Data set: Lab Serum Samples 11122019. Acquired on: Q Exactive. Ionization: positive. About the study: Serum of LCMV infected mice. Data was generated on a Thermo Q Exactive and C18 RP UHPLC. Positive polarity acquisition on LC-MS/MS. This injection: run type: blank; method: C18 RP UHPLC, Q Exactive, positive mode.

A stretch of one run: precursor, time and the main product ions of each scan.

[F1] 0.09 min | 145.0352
84.960: 0.16; 97.008: 0.09; 99.044: 0.05; 121.967: 0.13; 122.019: 1.00

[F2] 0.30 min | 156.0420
72.938: 0.80; 73.938: 0.06; 74.938: 0.06; 90.948: 0.28; 108.959: 0.04; 113.964: 1.00; 114.965: 0.08; 115.964: 0.15; 131.974: 0.47; 132.977: 0.05; 133.975: 0.05; 156.042: 0.08

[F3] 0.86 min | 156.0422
72.938: 0.75; 73.938: 0.05; 74.938: 0.05; 90.948: 0.26; 108.959: 0.04; 113.964: 1.00; 114.966: 0.08; 115.964: 0.14; 131.974: 0.43; 132.976: 0.05; 133.975: 0.04; 156.042: 0.10

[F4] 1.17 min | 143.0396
60.959: 0.04; 78.998: 0.07; 84.960: 0.45; 97.008: 0.22; 102.014: 0.07; 102.971: 0.07; 118.968: 0.04; 120.024: 1.00

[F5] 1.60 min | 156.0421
72.938: 0.66; 73.938: 0.05; 74.938: 0.07; 90.948: 0.23; 113.964: 1.00; 114.966: 0.08; 115.964: 0.16; 131.974: 0.44; 132.976: 0.04; 133.975: 0.06; 156.042: 0.12

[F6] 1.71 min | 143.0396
78.998: 0.06; 84.960: 0.40; 97.008: 0.24; 102.014: 0.08; 102.971: 0.07; 120.024: 1.00

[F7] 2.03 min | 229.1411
75.035: 0.04; 79.019: 0.04; 84.960: 0.11; 106.972: 0.04; 125.878: 0.03; 130.953: 0.03; 148.087: 0.12; 229.141: 1.00

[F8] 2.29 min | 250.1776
168.918: 0.12; 186.929: 0.21; 250.178: 1.00

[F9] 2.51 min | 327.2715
77.006: 0.32; 81.071: 0.09; 83.086: 0.06; 93.036: 0.06; 95.016: 1.00; 251.046: 0.08; 327.271: 0.29

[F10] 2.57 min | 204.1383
72.938: 0.09; 113.964: 1.00; 131.974: 0.48; 154.990: 0.08; 204.138: 0.25

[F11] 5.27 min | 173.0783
60.955: 0.06; 75.971: 0.07; 87.019: 0.15; 92.037: 0.25; 106.053: 0.09; 130.061: 0.36; 132.056: 0.12; 133.064: 0.51; 173.079: 1.00

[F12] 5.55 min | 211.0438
119.958: 0.06; 150.067: 0.13; 151.011: 0.10; 151.070: 0.05; 152.007: 1.00; 168.077: 0.31; 170.030: 0.39; 194.018: 0.04; 195.013: 0.10

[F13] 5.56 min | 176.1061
82.053: 0.49; 93.045: 0.66; 134.071: 0.88; 135.080: 1.00; 135.091: 0.58; 137.095: 0.57; 155.884: 0.40; 170.900: 0.48

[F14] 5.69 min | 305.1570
52.072: 0.04; 87.977: 0.06; 170.030: 0.32; 260.935: 0.05; 305.158: 1.00

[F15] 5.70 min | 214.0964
57.919: 0.36; 62.983: 0.35; 87.978: 1.00; 93.100: 0.39; 126.947: 0.42; 174.065: 0.55; 175.098: 0.56

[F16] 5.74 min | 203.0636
56.017: 0.02; 67.912: 0.02; 106.997: 0.03; 111.969: 0.04; 112.967: 0.03; 118.863: 0.03; 121.076: 0.07; 122.072: 0.05; 157.997: 0.02; 161.071: 0.03; 161.082: 0.04; 162.065: 0.04; 162.103: 0.08; 163.086: 0.03; 184.908: 0.03; 186.103: 0.06; 203.064: 1.00

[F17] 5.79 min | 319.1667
64.978: 0.03; 79.034: 0.01; 81.030: 0.02; 81.925: 0.02; 87.978: 0.02; 90.977: 0.05; 105.005: 0.02; 163.993: 0.02; 302.813: 0.02; 319.167: 1.00

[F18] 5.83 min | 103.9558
60.082: 0.11; 61.040: 0.07; 62.930: 1.00

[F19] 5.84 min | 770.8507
90.977: 0.44; 158.964: 0.53; 226.952: 1.00; 362.926: 0.17; 430.912: 0.05

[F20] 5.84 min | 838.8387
90.977: 0.31; 158.964: 0.50; 226.952: 1.00; 294.939: 0.05; 362.927: 0.19; 430.912: 0.12

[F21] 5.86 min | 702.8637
90.977: 0.51; 158.964: 0.52; 226.951: 1.00; 294.939: 0.05; 362.926: 0.15

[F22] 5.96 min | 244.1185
91.965: 0.09; 105.056: 0.06; 128.172: 0.06; 134.970: 0.07; 159.966: 0.14; 161.057: 0.06; 177.976: 0.09; 184.890: 0.07; 185.082: 0.07; 220.982: 0.07; 229.131: 0.07; 233.900: 0.09; 244.120: 1.00

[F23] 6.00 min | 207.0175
115.964: 1.00; 116.972: 0.06; 133.975: 0.34; 156.991: 0.04; 165.991: 0.06; 184.002: 0.11

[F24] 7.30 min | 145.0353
84.960: 0.13; 97.008: 0.11; 121.966: 0.10; 122.019: 1.00

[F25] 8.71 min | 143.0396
78.998: 0.06; 84.960: 0.48; 97.008: 0.22; 102.013: 0.09; 102.971: 0.09; 120.024: 1.00

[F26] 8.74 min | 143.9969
60.987: 0.04; 78.998: 0.06; 84.960: 0.88; 97.008: 0.28; 102.014: 0.06; 102.971: 0.17; 120.024: 0.76; 120.982: 0.05; 121.967: 0.09; 122.020: 1.00

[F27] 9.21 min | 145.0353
84.960: 0.12; 97.008: 0.11; 121.966: 0.07; 122.019: 1.00

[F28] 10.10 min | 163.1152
54.027: 0.05; 77.006: 0.06; 79.022: 0.10; 80.946: 0.09; 81.874: 0.06; 82.014: 0.24; 91.921: 0.15; 100.025: 1.00; 113.964: 0.17; 118.035: 0.40; 121.957: 0.07; 135.081: 0.07; 139.982: 0.14; 140.030: 0.14; 140.899: 0.06; 140.973: 0.07; 145.065: 0.07

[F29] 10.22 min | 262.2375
66.919: 0.05; 88.077: 0.08; 122.081: 0.12; 147.181: 0.05; 152.830: 0.05; 159.184: 0.06; 214.216: 0.55; 262.238: 1.00

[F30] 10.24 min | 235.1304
50.062: 0.06; 60.045: 0.07; 108.914: 0.06; 125.940: 0.09; 144.055: 0.07; 150.936: 0.18; 152.933: 0.16; 168.946: 0.27; 170.944: 0.29; 173.967: 0.08; 188.924: 0.13; 193.927: 0.14; 193.944: 0.45; 194.925: 0.08; 194.945: 0.14; 211.941: 0.24; 235.131: 1.00

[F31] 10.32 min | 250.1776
93.071: 0.06; 168.918: 0.08; 172.888: 0.05; 186.928: 0.18; 250.178: 1.00

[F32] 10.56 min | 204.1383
72.938: 0.10; 113.964: 1.00; 131.974: 0.49; 154.990: 0.10; 204.138: 0.50

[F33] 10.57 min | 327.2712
69.071: 0.06; 77.006: 0.19; 82.956: 0.04; 95.016: 1.00; 95.086: 0.07; 109.032: 0.05; 111.116: 0.04; 327.271: 0.27

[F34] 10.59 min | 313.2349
56.940: 0.05; 96.004: 0.07; 143.063: 0.06; 159.925: 0.07; 199.767: 0.07; 271.166: 0.08; 313.236: 1.00

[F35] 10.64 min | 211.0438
119.957: 0.11; 129.934: 0.07; 147.945: 0.24; 150.066: 0.29; 151.012: 0.11; 151.070: 0.07; 152.007: 1.00; 168.077: 0.99; 169.081: 0.18; 194.017: 0.05; 195.013: 0.13; 211.044: 0.05

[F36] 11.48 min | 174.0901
52.893: 0.04; 79.989: 0.05; 87.020: 0.17; 92.037: 0.22; 130.025: 0.07; 132.056: 0.09; 133.054: 0.06; 133.064: 0.42; 174.090: 1.00

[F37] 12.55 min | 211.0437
119.957: 0.07; 150.066: 0.27; 151.070: 0.09; 152.007: 0.65; 168.077: 1.00; 169.081: 0.17; 195.013: 0.08

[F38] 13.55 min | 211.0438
150.066: 0.11; 151.011: 0.11; 151.070: 0.05; 152.007: 1.00; 168.077: 0.21; 170.030: 0.23; 195.012: 0.09

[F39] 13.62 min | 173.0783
85.965: 0.05; 87.977: 0.06; 92.038: 0.18; 106.053: 0.05; 130.061: 0.29; 132.056: 0.12; 133.064: 0.35; 133.073: 0.05; 173.079: 1.00

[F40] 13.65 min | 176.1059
62.023: 0.30; 79.076: 0.29; 82.053: 0.60; 95.061: 0.43; 133.077: 0.33; 134.071: 1.00; 135.056: 0.46; 135.067: 0.55; 135.079: 0.71; 135.092: 0.68; 158.072: 0.31; 176.106: 0.70

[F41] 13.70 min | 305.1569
62.991: 0.03; 92.938: 0.04; 159.033: 0.04; 170.030: 0.33; 182.140: 0.04; 205.968: 0.04; 305.157: 1.00

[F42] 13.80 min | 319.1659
51.916: 0.01; 64.978: 0.02; 87.977: 0.04; 90.977: 0.05; 105.004: 0.03; 129.108: 0.02; 132.862: 0.02; 149.139: 0.02; 213.114: 0.03; 254.825: 0.02; 319.167: 1.00

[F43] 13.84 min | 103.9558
60.082: 0.10; 61.040: 0.07; 62.930: 1.00

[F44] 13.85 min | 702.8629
90.977: 0.50; 158.964: 0.62; 226.951: 1.00; 294.939: 0.05; 362.926: 0.15

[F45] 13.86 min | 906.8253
90.977: 0.43; 158.964: 0.46; 226.951: 1.00; 226.974: 0.05; 362.928: 0.23; 430.913: 0.11

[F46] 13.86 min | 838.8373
90.977: 0.39; 158.964: 0.44; 226.951: 1.00; 362.926: 0.20; 430.914: 0.15

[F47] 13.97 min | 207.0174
115.964: 1.00; 116.972: 0.06; 133.975: 0.32; 165.991: 0.06; 184.001: 0.10

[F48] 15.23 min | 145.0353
84.960: 0.15; 97.008: 0.10; 99.044: 0.05; 121.966: 0.12; 122.019: 1.00

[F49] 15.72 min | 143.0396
60.959: 0.04; 78.998: 0.06; 84.960: 0.38; 97.008: 0.24; 102.014: 0.06; 102.971: 0.08; 118.968: 0.05; 120.024: 1.00
